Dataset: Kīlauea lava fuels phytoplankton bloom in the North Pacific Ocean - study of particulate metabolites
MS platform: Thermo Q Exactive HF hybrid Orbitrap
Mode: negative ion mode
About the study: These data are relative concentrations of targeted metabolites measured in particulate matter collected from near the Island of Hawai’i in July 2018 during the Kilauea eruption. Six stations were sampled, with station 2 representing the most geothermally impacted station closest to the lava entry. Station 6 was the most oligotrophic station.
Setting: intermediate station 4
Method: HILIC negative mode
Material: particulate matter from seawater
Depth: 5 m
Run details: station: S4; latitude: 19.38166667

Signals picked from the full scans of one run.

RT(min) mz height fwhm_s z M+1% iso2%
0.09 115.0027 2.3e5 5 - - -
0.09 165.0187 2.2e5 12 - - -
0.09 94.9126 1.4e5 8 - - -
0.09 112.9845 1.2e5 27 - - -
0.11 99.0076 3.4e5 4 - - -
0.11 112.0143 3.0e5 6 - - -
0.14 60.9819 2.4e5 5 - - -
0.14 169.8334 2.3e5 12 - - -
0.14 115.0391 1.8e5 17 - - -
0.14 134.8643 1.3e5 22 - - -
0.16 91.0209 2.3e5 39 - - -
0.16 132.8669 1.7e5 14 - - -
0.16 167.8360 1.4e5 10 - - -
0.16 283.6378 1.4e5 182 - - -
0.16 398.7631 6.8e4 6 - - -
0.16 118.9410 6.1e4 10 - - -
0.16 113.0234 5.5e4 3 - - -
0.17 92.0494 3.0e5 14 - - -
0.17 338.7959 1.6e5 11 - - -
0.17 101.0233 1.6e5 31 - - -
0.17 61.0268 1.5e5 8 - - -
0.17 328.0170 1.1e5 17 - - -
0.17 394.7651 8.1e4 6 - - -
0.17 129.0547 6.4e4 16 - - -
0.19 284.2681 2.8e5 131 - - -
0.19 242.8731 2.6e5 50 - - -
0.19 400.7633 1.4e5 8 - - -
0.19 397.7639 8.4e4 5 - - -
0.19 172.0067 7.7e4 15 - - -
0.21 60.8694 3.0e5 11 - - -
0.21 340.7963 2.2e5 7 - - -
0.21 60.9474 1.8e5 13 - - -
0.21 227.8082 1.8e5 13 - - -
0.21 61.0360 1.7e5 13 - - -
0.21 337.7972 1.4e5 10 - - -
0.21 334.7980 1.3e5 9 - - -
0.21 342.7985 1.1e5 9 - - -
0.21 212.8725 1.1e5 32 - - -
0.21 157.0115 9.7e4 22 - - -
0.21 339.7966 9.0e4 11 - - -
0.21 265.1482 8.1e4 5 - - -
0.21 98.9547 7.3e4 9 - - -
0.23 196.9032 1.4e5 20 - - -
0.23 211.2817 1.0e5 23 - - -
0.23 233.1546 1.0e5 9 - - -
0.24 148.1124 8.8e4 21 - - -
0.26 112.9982 3.0e5 31 - - -
0.26 61.0169 2.7e5 6 - - -
0.26 236.8706 2.3e5 40 - - -
0.26 60.9667 1.3e5 14 - - -
0.26 115.0026 8.4e4 6 - - -
0.27 107.0352 2.1e5 8 - - -
0.27 227.0575 1.2e5 18 - - -
0.29 308.0485 1.2e5 13 - - -
0.29 61.0103 1.1e5 10 - - -
0.30 61.0271 2.0e5 13 - - -
0.30 192.9110 1.8e5 17 - - -
0.32 238.8701 3.7e5 37 - - -
0.32 336.3279 2.0e5 110 - - -
0.32 227.8033 1.4e5 9 - - -
0.32 250.1451 1.0e5 51 - - -
0.32 273.8837 9.1e4 16 - - -
0.32 129.0911 8.7e4 14 - - -
0.34 235.9537 8.7e4 11 - - -
0.35 237.8714 3.6e5 42 - - -
0.37 60.9739 1.6e5 20 - - -
0.37 61.0095 1.1e5 19 - - -
0.38 61.0359 1.5e5 18 - - -
0.40 206.1629 6.6e4 7 - - -
0.40 135.0349 6.1e4 11 - - -
0.42 60.9566 2.1e5 38 - - -
0.42 334.7977 6.1e4 7 - - -
0.43 105.9349 5.7e4 8 - - -
0.45 234.8722 3.5e5 60 - - -
0.46 377.1428 1.2e5 17 - - -
0.46 88.0028 5.8e4 9 - - -
0.50 318.8486 9.2e4 43 - - -
0.50 265.1482 6.7e4 5 - - -
0.51 60.8695 3.6e5 7 - - -
0.51 61.1147 3.5e5 25 - - -
0.51 227.7980 1.1e5 7 - - -
0.53 227.0575 9.4e4 25 - - -
0.53 233.1546 8.9e4 14 - - -
0.53 311.1694 7.9e4 8 - - -
0.53 281.2490 7.2e4 12 - - -
0.54 115.0391 8.1e4 19 - - -
0.56 60.9742 1.5e5 23 - - -
0.56 256.0863 1.1e5 44 - - -
0.59 164.0346 1.0e5 51 - - -
0.60 280.2649 1.1e5 120 - - -
0.62 227.7941 1.3e5 11 - - -
0.62 140.9647 7.9e4 7 - - -
0.62 165.0187 6.4e4 12 - - -
0.64 239.8713 2.3e5 41 - - -
0.64 112.9846 8.9e4 17 - - -
0.64 91.0290 8.1e4 8 - - -
0.65 106.0399 3.6e5 6 - - -
0.65 60.8695 3.3e5 8 - - -
0.65 173.9569 1.2e5 14 - - -
0.65 206.0464 1.2e5 39 - - -
0.67 273.8835 6.1e4 13 - - -
0.67 129.0547 5.3e4 8 - - -
0.68 101.0233 6.7e4 10 - - -
0.70 161.8933 9.6e4 10 - - -
0.70 473.2835 7.7e4 8 - - -
0.71 99.9247 2.4e5 51 - - -
0.73 61.0270 2.0e5 54 - - -
0.75 89.0233 1.2e5 60 - - -
0.75 132.8669 6.5e4 6 - - -
0.78 60.9743 9.1e4 7 - - -
0.79 61.0359 1.6e5 9 - - -
0.79 562.8752 7.4e4 12 - - -
0.81 176.8946 5.7e4 8 - - -
0.84 325.1848 5.7e4 7 - - -
0.86 96.9837 9.1e4 53 - - -
0.89 107.0352 1.9e5 7 - - -
0.89 61.0027 1.5e5 8 - - -
0.89 132.0557 1.3e5 7 - - -
0.89 109.0397 1.2e5 26 - - -
0.89 91.0290 7.7e4 4 - - -
0.92 235.9538 1.2e5 55 - - -
0.97 249.9703 2.7e5 98 - - -
0.97 123.9010 2.5e5 13 - - -
0.97 227.7840 1.4e5 10 - - -
0.97 98.0236 1.0e5 76 - - -
0.97 311.1693 8.4e4 9 - - -
0.98 141.0006 2.2e5 17 - - -
0.98 86.0236 8.9e4 14 - - -
1.00 132.8669 9.0e4 8 - - -
1.03 426.8393 6.9e4 14 - - -
1.04 96.9764 3.0e5 53 - - -
1.04 233.1545 9.2e4 23 - - -
1.06 61.0028 1.8e5 9 - - -
1.06 148.1123 9.8e4 40 - - -
1.07 208.9343 1.4e5 25 - - -
1.09 211.2816 1.1e5 34 - - -
1.09 212.8726 1.1e5 35 - - -
1.11 61.0043 1.1e5 4 - - -
1.12 72.9919 9.9e4 8 - - -
1.14 250.1450 1.2e5 14 - - -
1.14 115.0390 1.1e5 35 - - -
1.15 60.9783 9.4e4 6 - - -
1.17 60.9474 1.7e5 10 - - -
1.18 227.7799 1.3e5 14 - - -
1.18 61.0087 1.0e5 8 - - -
1.20 61.0359 1.7e5 26 - - -
1.20 283.6291 1.0e5 69 - - -
1.20 325.1846 8.9e4 6 - - -
1.20 411.0902 6.3e4 5 - - -
1.22 377.1429 1.3e5 17 - - -
1.22 206.0463 1.0e5 13 - - -
1.22 79.9562 9.6e4 45 - - -
1.22 165.0187 7.5e4 22 - - -
1.25 61.0271 2.1e5 19 - - -
1.25 137.0266 8.7e4 14 - - -
1.25 160.8920 6.5e4 10 - - -
1.26 123.0555 6.0e4 8 - - -
1.28 61.0170 2.7e5 8 - - -
1.28 125.8989 9.5e4 18 - - -
1.29 60.9667 1.3e5 27 - - -
1.29 338.9101 7.1e4 6 - - -
1.31 60.9569 1.8e5 13 - - -
1.32 346.8724 7.3e4 16 - - -
1.34 174.9542 8.2e4 32 - - -
1.34 100.0393 7.3e4 12 - - -
1.36 60.9474 1.8e5 13 - - -
1.36 232.9248 1.5e5 36 - - -
1.36 210.9316 9.5e4 10 - - -
1.36 194.9396 9.1e4 27 - - -
1.37 107.0352 3.5e5 5 - - -
1.37 109.0397 3.0e5 7 - - -
1.37 82.0399 1.9e5 8 - - -
1.37 132.0558 1.4e5 8 - - -
1.37 227.7748 1.1e5 11 - - -
1.37 281.2490 9.5e4 7 - - -
1.37 86.0236 6.3e4 9 - - -
1.39 60.9795 1.3e5 8 - - -
1.39 173.9569 1.2e5 42 - - -
1.39 292.8918 8.3e4 9 - - -
1.39 222.9698 6.1e4 19 - - -
1.40 256.0861 1.1e5 10 - - -
1.42 60.9739 1.3e5 23 - - -
1.42 129.0911 1.0e5 17 - - -
1.43 212.9373 6.6e4 23 - - -
1.45 156.9431 5.5e4 7 - - -
1.47 61.0270 2.2e5 43 - - -
1.47 401.0286 1.5e5 6 - - -
1.47 325.1847 8.0e4 10 - - -
1.48 293.1435 2.7e5 4 - - -
1.48 79.9562 7.9e4 20 - - -
1.48 239.1130 6.5e4 13 - - -
1.50 257.0434 2.4e5 5 - - -
1.50 279.1275 2.3e5 5 - - -
1.50 265.1483 2.1e5 8 - - -
1.50 311.1693 1.1e5 39 - - -
1.50 235.9537 1.1e5 12 - - -
1.50 325.1482 9.0e4 4 - - -
1.50 281.2490 8.4e4 8 - - -
1.50 562.8749 7.9e4 24 - - -
1.51 60.9672 1.5e5 8 - - -
1.51 274.1486 1.1e5 5 - - -
1.51 483.0942 1.1e5 4 - - -
1.51 201.0692 9.0e4 6 - - -
1.53 107.0352 1.2e5 8 - - -
1.53 281.1427 7.7e4 5 - - -
1.53 112.9845 5.7e4 8 - - -
1.54 251.0960 1.4e5 4 - - -
1.54 60.9738 1.3e5 16 - - -
1.54 61.0096 1.2e5 28 - - -
1.56 276.9947 2.2e5 4 - - -
1.56 239.1293 2.2e5 4 - - -
1.56 304.1592 1.4e5 4 - - -
1.56 227.7704 1.3e5 15 - - -
1.56 194.0613 1.2e5 4 - - -
1.56 117.0910 1.2e5 61 - - -
1.56 363.0188 1.1e5 5 - - -
1.56 195.1388 9.7e4 7 - - -
1.58 371.0778 2.4e5 6 - - -
1.58 63.9995 1.0e5 8 - - -
1.58 373.2028 9.5e4 9 - - -
1.58 207.1389 7.9e4 6 - - -
1.59 247.1705 3.7e5 5 - - -
1.59 317.2126 2.1e5 5 - - -
1.59 227.2015 1.7e5 19 - - -
1.59 400.8527 1.4e5 5 - - -
1.59 277.1811 1.1e5 7 - - -
1.61 309.1713 3.6e5 7 - - -
1.61 213.1859 1.4e5 5 - - -
1.61 197.1542 1.4e5 7 - - -
1.61 338.2397 1.2e5 6 - - -
1.61 398.8550 9.9e4 5 - - -
1.61 225.1862 9.8e4 4 - - -
1.62 331.1921 1.9e5 8 - - -
1.62 181.0534 1.8e5 4 - - -
1.62 305.1762 1.6e5 6 - - -
1.62 347.1871 1.6e5 14 - - -
1.62 375.2184 1.5e5 14 - - -
1.62 289.1813 1.4e5 5 - - -
1.62 281.1763 1.3e5 10 - - -
1.64 229.1443 2.8e5 6 - - -
1.64 311.2233 1.9e5 7 - - -
1.64 309.2077 1.7e5 14 - - -
1.64 307.1917 1.6e5 8 - - -
1.64 224.1653 1.5e5 5 - - -
1.64 339.2181 1.4e5 5 - - -
1.64 249.1498 1.4e5 11 - - -
1.64 347.1997 1.4e5 7 - - -
1.64 215.1652 1.3e5 6 - - -
1.65 241.1809 2.8e5 6 - - -
1.65 269.2126 2.6e5 8 - - -
1.65 349.2028 2.4e5 10 - - -
1.65 323.1868 1.6e5 10 - - -
1.65 337.2390 1.6e5 10 - - -
1.65 208.0589 1.5e5 5 - - -
1.65 201.1492 1.4e5 6 - - -
1.65 163.0610 1.2e5 8 - - -
1.65 173.9569 1.0e5 9 - - -
1.65 323.2233 1.0e5 11 - - -
1.67 247.1342 3.0e5 6 - - -
1.67 103.0390 2.8e5 138 - - -
1.67 109.0397 2.5e5 7 - - -
1.67 391.2135 1.3e5 8 - - -
1.67 321.1712 1.3e5 11 - - -
1.67 313.2389 1.2e5 11 - - -
1.67 263.1292 8.9e4 8 - - -
1.67 389.1976 8.8e4 12 - - -
1.69 227.1651 1.1e5 11 - - -
1.69 363.1819 1.1e5 8 - - -
1.69 256.0861 1.0e5 8 - - -
1.69 164.0347 9.6e4 31 - - -
1.70 285.2076 2.1e5 8 - - -
1.70 547.2228 2.0e5 6 - - -
1.70 213.1494 1.2e5 11 - - -
1.70 405.1925 1.1e5 15 - - -
1.70 233.1185 1.1e5 4 - - -
1.70 259.1919 7.0e4 4 - - -
1.72 283.1919 2.7e5 7 - - -
1.72 187.1334 2.4e5 7 - - -
1.72 179.1072 8.4e4 6 - - -
1.73 325.2025 1.6e5 9 - - -
1.73 243.1966 1.6e5 6 - - -
1.73 250.1452 1.2e5 33 - - -
1.73 61.0100 1.0e5 8 - - -
1.73 377.2341 9.2e4 10 - - -
1.73 426.8389 7.4e4 10 - - -
1.73 206.1628 7.4e4 7 - - -
1.75 169.0863 2.1e5 7 - - -
1.75 211.1336 1.2e5 11 - - -
1.75 165.0400 1.2e5 7 - - -
1.75 346.8722 1.2e5 12 - - -
1.75 169.1227 8.9e4 7 - - -
1.75 210.9315 6.7e4 10 - - -
1.75 348.8696 6.0e4 11 - - -
1.77 235.1213 1.4e5 23 - - -
1.77 60.9666 1.4e5 40 - - -
1.77 327.2182 1.4e5 11 - - -
1.77 239.1290 1.3e5 4 - - -
1.77 221.1182 1.2e5 7 - - -
1.77 125.0962 9.7e4 5 - - -
1.77 281.1399 8.9e4 14 - - -
1.77 165.0915 7.0e4 12 - - -
1.78 199.1335 2.5e5 10 - - -
1.78 365.1973 1.5e5 23 - - -
1.78 155.1070 9.9e4 11 - - -
1.78 287.2234 8.1e4 8 - - -
1.78 212.8725 7.6e4 31 - - -
1.80 60.8694 3.6e5 13 - - -
1.80 123.9011 2.5e5 45 - - -
1.80 194.0433 2.1e5 4 - - -
1.80 263.0961 1.8e5 5 - - -
1.80 229.1807 1.7e5 4 - - -
1.80 115.0391 9.0e4 22 - - -
1.80 211.2817 8.8e4 17 - - -
1.81 89.0416 3.6e5 6 - - -
1.81 329.2339 1.8e5 7 - - -
1.81 279.1240 1.6e5 6 - - -
1.81 337.1662 1.0e5 12 - - -
1.81 257.1760 7.6e4 12 - - -
1.81 171.1019 7.2e4 6 - - -
1.83 207.1024 1.4e5 9 - - -
1.83 274.0489 1.3e5 10 - - -
1.83 60.9574 1.3e5 12 - - -
1.83 125.8991 1.3e5 21 - - -
1.83 60.9787 1.1e5 19 - - -
1.83 60.9741 1.0e5 20 - - -
1.83 237.0403 9.3e4 7 - - -
1.83 221.0817 9.0e4 7 - - -
1.83 63.9996 8.8e4 8 - - -
1.85 117.9277 3.5e5 37 - - -
1.85 283.1556 3.4e5 6 - - -
1.85 351.2184 1.5e5 8 - - -
1.85 227.1287 1.3e5 22 - - -
1.85 197.1180 1.2e5 6 - - -
1.85 72.9919 8.2e4 29 - - -
1.85 196.9032 5.6e4 8 - - -
1.86 113.0597 2.2e5 6 - - -
1.86 60.9474 1.8e5 24 - - -
1.86 473.2833 1.1e5 47 - - -
1.86 148.1123 7.0e4 8 - - -
1.86 87.0076 6.9e4 14 - - -
1.88 276.9109 3.5e5 8 - - -
1.88 215.1652 2.3e5 7 - - -
1.88 139.1119 1.9e5 5 - - -
1.88 341.1969 9.7e4 9 - - -
1.88 151.0756 9.7e4 11 - - -
1.88 265.1086 8.7e4 8 - - -
1.88 132.8669 7.3e4 12 - - -
1.89 159.1019 3.0e5 6 - - -
1.89 151.0393 1.0e5 9 - - -
1.89 194.9395 5.8e4 7 - - -
1.91 223.0976 1.1e5 9 - - -
1.92 61.0273 1.7e5 26 - - -
1.92 111.0441 1.6e5 7 - - -
1.92 225.1131 1.1e5 9 - - -
1.92 256.0862 1.0e5 19 - - -
1.92 89.0232 9.3e4 64 - - -
1.94 163.0758 2.4e5 8 - - -
1.94 141.0911 1.1e5 9 - - -
1.96 239.0561 2.8e5 6 - - -
1.96 185.1178 2.2e5 11 - - -
1.96 249.1043 1.1e5 6 - - -
1.96 138.0187 1.0e5 31 - - -
1.96 157.0863 6.4e4 6 - - -
1.96 137.0266 5.6e4 15 - - -
1.97 168.0495 2.4e5 494 - - -
1.99 158.9110 2.6e5 6 - - -
1.99 176.8428 2.4e5 6 - - -
1.99 160.9107 2.3e5 6 - - -
1.99 178.8427 2.1e5 6 - - -
1.99 61.0359 1.8e5 25 - - -
1.99 165.0187 1.7e5 8 - - -
1.99 180.8395 1.6e5 6 - - -
1.99 168.1023 1.3e5 5 - - -
1.99 155.9462 9.9e4 23 - - -
2.00 185.0273 1.9e5 7 - - -
2.00 222.7912 1.7e5 4 - - -
2.00 325.1854 9.1e4 22 - - -
2.00 224.7898 8.7e4 7 - - -
2.00 346.8722 8.2e4 6 - - -
2.00 79.9562 7.3e4 18 - - -
2.00 152.0347 6.1e4 9 - - -
2.02 148.1124 8.5e4 8 - - -
2.03 237.1139 1.0e5 12 - - -
2.03 211.2816 7.6e4 15 - - -
2.03 123.0442 5.5e4 9 - - -
2.05 112.9846 1.4e5 9 - - -
2.05 213.9637 1.2e5 4 - - -
2.07 83.0239 3.2e5 5 - - -
2.07 109.0397 1.3e5 12 - - -
2.07 184.0973 1.2e5 5 - - -
2.07 86.0235 8.9e4 8 - - -
2.08 145.0862 3.0e5 6 - - -
2.08 281.1400 7.7e4 9 - - -
2.10 129.0547 1.5e5 12 - - -
2.10 338.9101 8.6e4 16 - - -
2.10 242.8730 8.3e4 11 - - -
2.11 451.3299 1.5e5 9 - - -
2.13 125.0234 3.3e5 5 - - -
2.15 214.0802 3.1e5 33 - - -
2.15 562.8746 1.2e5 17 - - -
